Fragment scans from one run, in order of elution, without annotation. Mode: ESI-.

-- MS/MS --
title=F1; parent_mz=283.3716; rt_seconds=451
265.2536/999
266.2574/223
268.2732/412

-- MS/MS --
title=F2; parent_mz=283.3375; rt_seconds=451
265.2533/346
266.2573/118
268.2721/160
283.3349/999

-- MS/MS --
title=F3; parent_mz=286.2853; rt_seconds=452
268.2726/25
269.2748/6
286.2837/999

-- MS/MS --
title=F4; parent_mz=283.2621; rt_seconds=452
265.2534/48
266.2567/10
268.2728/15
283.2656/999

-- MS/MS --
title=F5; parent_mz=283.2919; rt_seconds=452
265.2542/204
266.2578/50
268.2730/72
283.2925/999

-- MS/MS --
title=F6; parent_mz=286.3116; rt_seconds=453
268.2735/286
286.3115/999

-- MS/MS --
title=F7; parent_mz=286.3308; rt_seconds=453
268.2728/364
286.3322/999

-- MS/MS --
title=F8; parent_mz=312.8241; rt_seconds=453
126.9046/999
173.9985/11
199.0303/22
227.0623/34
229.0415/13
255.2350/15
271.0517/120
272.0556/12

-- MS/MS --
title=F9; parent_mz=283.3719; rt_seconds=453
265.2539/999
266.2571/192
268.2733/304

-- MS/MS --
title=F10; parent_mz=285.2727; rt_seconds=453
126.9039/18
266.2578/51
268.2721/142
269.2760/24
285.2715/999

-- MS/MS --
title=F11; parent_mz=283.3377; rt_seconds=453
263.2386/42
265.2534/328
266.2578/86
268.2728/140
283.3350/999

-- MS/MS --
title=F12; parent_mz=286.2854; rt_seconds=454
268.2725/19
286.2838/999

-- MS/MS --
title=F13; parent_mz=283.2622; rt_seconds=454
265.2537/40
266.2572/10
268.2724/10
283.2652/999

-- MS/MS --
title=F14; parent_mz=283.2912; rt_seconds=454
265.2537/156
266.2573/45
268.2722/52
283.2924/999

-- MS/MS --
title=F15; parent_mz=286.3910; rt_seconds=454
268.2725/999

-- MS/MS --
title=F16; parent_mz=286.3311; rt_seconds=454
268.2724/409
286.3310/999

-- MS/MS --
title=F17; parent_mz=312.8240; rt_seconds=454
126.9046/999
126.9807/12
172.0195/24
173.9997/17
199.0309/35
227.0610/44
229.0400/23
255.2335/22
271.0519/110
272.0550/14

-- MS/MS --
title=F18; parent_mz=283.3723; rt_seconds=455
265.2539/999
266.2564/244
268.2722/385

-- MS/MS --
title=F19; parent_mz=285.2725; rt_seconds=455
126.9047/23
266.2565/42
268.2718/109
269.2769/38
285.2718/999

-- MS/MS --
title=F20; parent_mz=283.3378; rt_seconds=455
265.2538/402
266.2573/94
268.2732/94
283.3345/999

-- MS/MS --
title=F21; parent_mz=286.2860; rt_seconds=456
268.2715/12
286.2837/999

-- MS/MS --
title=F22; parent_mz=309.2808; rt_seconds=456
126.9045/999
126.9808/13
183.0123/17
309.2802/938

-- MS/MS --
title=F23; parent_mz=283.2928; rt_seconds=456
265.2535/260
266.2567/76
268.2723/106
283.2929/999

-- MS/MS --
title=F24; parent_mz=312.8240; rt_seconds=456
74.9905/11
91.0220/16
126.9046/999
126.9706/10
126.9810/12
199.0305/11
227.0618/20
229.0406/11
255.2320/15
271.0517/76

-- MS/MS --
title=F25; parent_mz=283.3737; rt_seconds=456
265.2538/999
268.2732/284

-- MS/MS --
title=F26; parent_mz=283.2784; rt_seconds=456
265.2539/999
266.2570/324
268.2730/458

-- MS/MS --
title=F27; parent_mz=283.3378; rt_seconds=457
265.2541/310
268.2733/97
283.3341/999

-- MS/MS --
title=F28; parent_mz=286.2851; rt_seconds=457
268.2722/12
286.2833/999

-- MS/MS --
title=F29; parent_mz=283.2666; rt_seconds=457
265.2536/17
283.2650/999

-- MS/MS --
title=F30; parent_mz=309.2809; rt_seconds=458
91.0212/15
126.9046/999
126.9689/15
126.9808/17
309.2802/967

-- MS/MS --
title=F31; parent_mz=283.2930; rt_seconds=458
126.9047/131
265.2546/410
266.2580/133
283.2926/999

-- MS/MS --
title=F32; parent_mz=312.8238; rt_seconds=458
91.0214/14
126.9046/999
126.9665/12
172.0201/14
199.0303/25
227.0630/36
229.0418/14
255.2326/20
271.0510/105
272.0560/15

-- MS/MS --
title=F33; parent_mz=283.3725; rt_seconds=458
265.2537/999
268.2729/399

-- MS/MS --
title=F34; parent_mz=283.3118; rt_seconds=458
265.2536/820
283.3097/999

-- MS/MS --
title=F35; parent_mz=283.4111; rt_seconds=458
126.9049/482
265.2524/999
268.2738/392

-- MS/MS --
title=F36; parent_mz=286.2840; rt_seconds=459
268.2741/6
286.2831/999

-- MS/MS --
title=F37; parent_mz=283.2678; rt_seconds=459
265.2528/7
283.2648/999

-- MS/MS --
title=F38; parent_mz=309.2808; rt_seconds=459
126.9046/999
126.9811/11
309.2802/419

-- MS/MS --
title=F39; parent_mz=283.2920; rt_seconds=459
126.9051/631
265.2539/999

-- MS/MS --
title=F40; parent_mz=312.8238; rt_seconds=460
91.0211/12
126.9046/999
126.9685/11
126.9810/10
199.0302/28
227.0617/24
229.0421/12
255.2330/15
271.0520/107
272.0536/11

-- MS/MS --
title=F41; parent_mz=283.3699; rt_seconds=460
126.9053/986
265.2539/999
268.2744/540

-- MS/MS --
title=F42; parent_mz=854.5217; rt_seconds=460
283.2646/67
391.2120/57
392.2176/33
393.2297/17
407.2056/19
464.3166/44
480.3088/59
769.4663/42
770.4707/17
771.4812/38
798.6504/78
836.5078/40
838.5187/24
854.5209/999

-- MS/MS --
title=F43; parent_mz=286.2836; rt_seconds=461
126.9040/11
181.0896/6
268.2695/9
286.2838/999

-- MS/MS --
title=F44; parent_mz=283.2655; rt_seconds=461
126.9047/11
283.2646/999

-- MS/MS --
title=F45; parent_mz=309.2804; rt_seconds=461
126.9046/999
126.9810/16
183.0114/12
309.2802/272

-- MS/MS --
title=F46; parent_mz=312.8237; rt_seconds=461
126.9046/999
199.0307/19
227.0620/24
229.0411/11
255.2333/18
271.0518/70
272.0548/11

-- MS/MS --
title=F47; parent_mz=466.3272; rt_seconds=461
78.9577/84
96.9598/319
140.0109/224
152.9957/50
196.0379/404
197.0410/135
198.0430/38
267.2702/86
268.2734/219
391.2340/46
404.2673/88
405.2790/242
406.2785/63
466.3277/999

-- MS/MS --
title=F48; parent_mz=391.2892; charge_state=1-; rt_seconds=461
147.0559/237
197.9529/234
211.0663/285
255.2315/395
255.8385/260
262.0289/341
273.0897/236
285.9961/222
291.0870/260
309.2768/414
313.2601/619
331.2666/999
332.2682/464
349.3527/456

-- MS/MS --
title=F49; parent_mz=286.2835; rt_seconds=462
97.0656/6
103.0019/6
143.9549/5
164.0087/5
169.0649/5
195.8154/10
205.0367/6
227.2036/10
230.0339/6
256.2365/6
286.2834/999

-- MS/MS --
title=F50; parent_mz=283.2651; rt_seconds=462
126.9049/19
265.2520/9
267.0821/7
283.2648/999

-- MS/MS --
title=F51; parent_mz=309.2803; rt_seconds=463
126.9046/999
126.9703/11
309.2801/107

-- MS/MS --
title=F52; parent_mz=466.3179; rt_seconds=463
78.9583/64
96.9599/999
98.9553/64
140.0118/198
141.0135/32
152.9966/51
196.0375/216
197.0417/144
268.2720/192
269.2759/38
391.2342/43
404.2649/56
405.2780/149
406.2880/30

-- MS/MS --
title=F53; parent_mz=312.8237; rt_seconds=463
126.9046/999
126.9808/13
199.0303/21
227.0609/26
229.0417/19
255.2328/23
271.0519/100
272.0536/13

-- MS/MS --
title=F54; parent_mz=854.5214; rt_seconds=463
283.2635/60
284.2696/23
391.2129/43
392.2129/22
437.2657/25
464.3178/52
480.3109/62
769.4717/45
771.4793/76
798.6482/131
836.5090/67
837.5174/45
838.5255/36
854.5219/999

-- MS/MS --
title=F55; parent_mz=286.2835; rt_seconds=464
73.0300/10
119.0264/6
126.9043/11
159.0526/7
160.0398/6
169.0629/7
185.9641/7
186.0560/6
190.0508/6
228.2110/6
241.2179/6
242.9493/9
256.0543/7
286.2832/999

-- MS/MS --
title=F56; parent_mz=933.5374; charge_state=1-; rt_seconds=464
241.0141/8
283.2648/9
351.2151/12
437.2691/11
464.3223/6
531.7063/8
554.8993/7
562.2941/6
581.3111/6
852.5147/9
858.5558/21
859.5571/23
860.5598/26
933.5380/999

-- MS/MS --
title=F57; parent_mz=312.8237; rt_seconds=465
126.9047/999
126.9810/12
172.0205/14
199.0305/20
227.0622/21
229.0410/13
255.2330/16
271.0516/119

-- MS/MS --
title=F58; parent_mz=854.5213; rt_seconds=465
283.2654/93
391.2145/56
393.2290/20
464.3185/42
480.3111/56
769.4762/32
770.4712/21
771.4812/81
798.6503/96
835.4983/22
836.5075/70
837.5139/47
838.5165/22
854.5205/999

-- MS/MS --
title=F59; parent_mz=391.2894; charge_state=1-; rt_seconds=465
122.0243/183
176.0009/184
208.9925/165
255.2328/750
267.0280/158
275.0021/155
284.2669/183
304.0306/170
313.2562/306
331.2677/999
332.2748/322
335.2979/309
363.0608/203
373.2182/184

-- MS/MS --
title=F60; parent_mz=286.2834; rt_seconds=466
70.0372/6
113.9639/6
126.9047/17
155.9162/8
161.0206/6
164.9810/7
165.1297/9
176.1106/6
182.0395/9
186.8463/7
231.0405/7
241.9994/10
243.0526/7
286.2837/999

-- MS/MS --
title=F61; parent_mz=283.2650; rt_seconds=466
126.9045/23
265.2537/7
267.0794/6
268.0858/7
283.2648/999

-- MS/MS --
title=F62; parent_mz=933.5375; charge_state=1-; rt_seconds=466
152.9943/8
205.9314/6
241.0121/11
283.2651/11
351.2181/13
712.2862/9
788.4786/7
854.5197/6
858.5468/17
859.5563/18
860.5580/18
905.9693/7
915.5069/6
933.5366/999

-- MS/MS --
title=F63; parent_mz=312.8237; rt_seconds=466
126.9046/999
126.9704/10
126.9810/13
127.0117/10
199.0309/25
227.0614/27
229.0403/11
255.2342/19
271.0527/96
272.0535/20

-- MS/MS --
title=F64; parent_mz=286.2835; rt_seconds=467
80.9653/10
87.0090/10
122.9753/11
133.0505/9
170.0576/17
180.1484/9
188.0124/13
189.0654/10
200.0237/13
201.0159/10
218.0246/9
253.8068/12
268.2660/15
286.2829/999

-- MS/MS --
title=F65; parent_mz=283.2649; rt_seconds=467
116.9301/5
126.9047/61
127.0521/5
239.1984/6
267.0756/7
268.2744/6
283.2644/999

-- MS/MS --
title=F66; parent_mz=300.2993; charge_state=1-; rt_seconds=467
282.2885/9
300.2985/999

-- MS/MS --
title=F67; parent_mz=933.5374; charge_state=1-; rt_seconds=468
241.0111/41
283.2644/14
351.2239/10
419.2605/9
580.4467/11
789.5037/8
854.5215/12
858.5563/41
859.5558/28
860.5498/18
882.4056/9
917.4260/11
918.4264/15
933.5385/999

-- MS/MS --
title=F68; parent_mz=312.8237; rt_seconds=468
126.9047/999
126.9813/12
172.0190/12
199.0300/28
227.0623/27
229.0409/10
255.2342/18
271.0513/106
272.0554/13

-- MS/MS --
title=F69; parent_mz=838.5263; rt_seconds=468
281.2488/18
283.2632/26
339.1964/21
375.2180/17
391.2130/61
392.2187/21
419.2593/17
464.3116/26
465.3172/18
480.3121/18
753.4714/23
755.4812/18
820.5143/40
838.5266/999

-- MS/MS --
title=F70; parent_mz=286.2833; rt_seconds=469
93.0350/12
95.0159/13
109.0651/16
125.0247/11
126.9039/19
126.9505/15
143.9478/13
160.0532/12
186.0437/9
197.1588/11
212.9040/14
228.0291/10
268.2738/20
286.2835/999

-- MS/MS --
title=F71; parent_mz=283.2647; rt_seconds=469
126.9045/46
209.2157/5
238.9624/6
265.2526/10
266.2555/6
267.0785/10
283.2638/999

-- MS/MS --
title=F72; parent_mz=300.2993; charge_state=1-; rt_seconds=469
241.0476/7
282.2863/8
283.2930/7
300.2992/999

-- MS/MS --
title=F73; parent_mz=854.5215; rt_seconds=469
283.2647/69
284.2695/26
391.2129/67
393.2247/20
464.3161/46
480.3104/97
769.4767/28
771.4870/50
798.6509/104
835.5002/23
836.5107/69
837.5143/32
838.5237/31
854.5215/999

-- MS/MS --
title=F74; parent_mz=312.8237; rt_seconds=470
126.9046/999
126.9810/11
172.0199/11
173.9976/15
199.0303/27
227.0615/37
229.0406/24
255.2319/18
271.0514/137
272.0552/14

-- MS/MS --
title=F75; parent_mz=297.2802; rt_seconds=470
138.9441/13
178.9570/11
178.9964/11
183.0125/25
197.0062/35
197.1902/12
198.0101/12
199.0052/15
221.0077/10
239.0164/36
253.2527/30
254.0434/12
282.2912/31
297.2798/999

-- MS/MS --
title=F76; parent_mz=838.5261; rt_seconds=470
283.2653/74
284.2639/16
377.2296/19
391.2141/77
393.2270/14
462.3030/16
464.3156/48
465.3161/22
473.7173/16
480.3109/26
755.4833/15
820.5196/41
821.5221/33
838.5266/999

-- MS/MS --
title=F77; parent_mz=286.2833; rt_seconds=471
87.0219/13
93.0326/11
126.9048/56
132.0326/11
145.0521/12
164.9956/16
169.0410/13
173.9973/46
174.0624/21
193.1583/19
199.1471/11
209.0725/19
213.0556/12
286.2841/999

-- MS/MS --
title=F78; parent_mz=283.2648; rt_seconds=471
97.0657/6
104.0282/6
123.0232/7
126.9050/44
265.1690/5
265.2523/9
267.0805/9
268.0894/7
283.2646/999

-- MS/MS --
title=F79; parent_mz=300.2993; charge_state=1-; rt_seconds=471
282.2869/6
300.2991/999

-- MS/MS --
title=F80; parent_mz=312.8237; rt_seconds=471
126.9046/999
126.9811/11
172.0181/12
173.9989/13
199.0299/21
227.0619/17
229.0410/15
255.2327/16
271.0517/113
272.0567/10

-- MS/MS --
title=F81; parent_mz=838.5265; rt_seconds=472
283.2650/61
284.2694/15
375.2202/24
377.2317/26
391.2140/27
419.2589/19
462.3001/23
464.3182/39
465.3162/18
480.3104/16
755.4888/32
820.5179/55
822.5289/14
838.5260/999

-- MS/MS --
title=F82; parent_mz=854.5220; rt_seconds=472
283.2647/102
391.2128/35
419.2582/20
464.3149/67
465.3203/31
480.3087/63
769.4626/20
771.4760/21
798.6490/104
836.5081/62
837.5165/23
838.5295/52
839.5249/23
854.5216/999

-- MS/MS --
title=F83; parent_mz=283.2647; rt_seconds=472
98.0614/6
126.9043/53
212.2081/6
224.8483/6
264.2430/5
267.0766/11
268.0873/13
283.2645/999

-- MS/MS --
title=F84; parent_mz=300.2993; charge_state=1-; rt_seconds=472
81.0361/5
112.0385/6
159.0563/5
180.9922/15
185.9480/5
197.0071/8
199.0008/24
213.1124/5
222.0090/9
240.0182/6
241.2186/6
275.2413/11
282.2910/13
300.2994/999

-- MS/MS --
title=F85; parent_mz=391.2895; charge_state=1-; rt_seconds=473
99.9256/130
124.0384/184
179.1417/142
217.0912/137
255.2331/278
256.2383/285
293.2890/137
295.2506/136
313.2557/480
331.1653/161
331.2665/999
332.2722/650
334.2651/160
374.2286/173

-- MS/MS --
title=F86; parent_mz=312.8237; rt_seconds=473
126.9046/999
126.9810/13
173.9992/11
199.0301/18
227.0636/25
229.0399/15
255.2325/13
271.0520/97
272.0555/11

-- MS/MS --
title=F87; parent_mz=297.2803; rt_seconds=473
178.9963/55
183.0120/104
197.0075/119
239.0176/64
239.0485/24
241.0091/54
241.0495/27
241.2154/24
253.2541/23
254.0489/22
255.0519/27
282.2843/21
289.3341/20
297.2812/999

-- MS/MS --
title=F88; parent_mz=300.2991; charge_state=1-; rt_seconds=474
96.9596/11
105.0729/12
162.0225/10
198.0077/20
200.0002/11
221.0070/20
241.0130/13
241.0478/14
252.9960/11
253.2549/11
266.9628/13
281.2464/11
282.2893/17
300.2995/999

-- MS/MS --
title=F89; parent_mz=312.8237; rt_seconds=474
126.9046/999
126.9707/12
126.9810/12
173.9977/14
199.0301/24
211.0269/13
227.0614/16
229.0414/11
255.2336/17
271.0517/102

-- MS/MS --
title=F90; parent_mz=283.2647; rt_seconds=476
126.9038/52
223.0286/6
225.0312/7
265.2515/15
267.0814/5
268.0865/17
283.2647/999

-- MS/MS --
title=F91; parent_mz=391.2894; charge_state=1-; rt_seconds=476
116.9310/125
124.9429/140
173.0119/137
180.0312/122
212.9290/168
255.2315/557
256.2387/117
291.1465/184
307.3048/114
313.2574/346
331.0776/141
331.2661/999
337.1513/148
391.2849/134
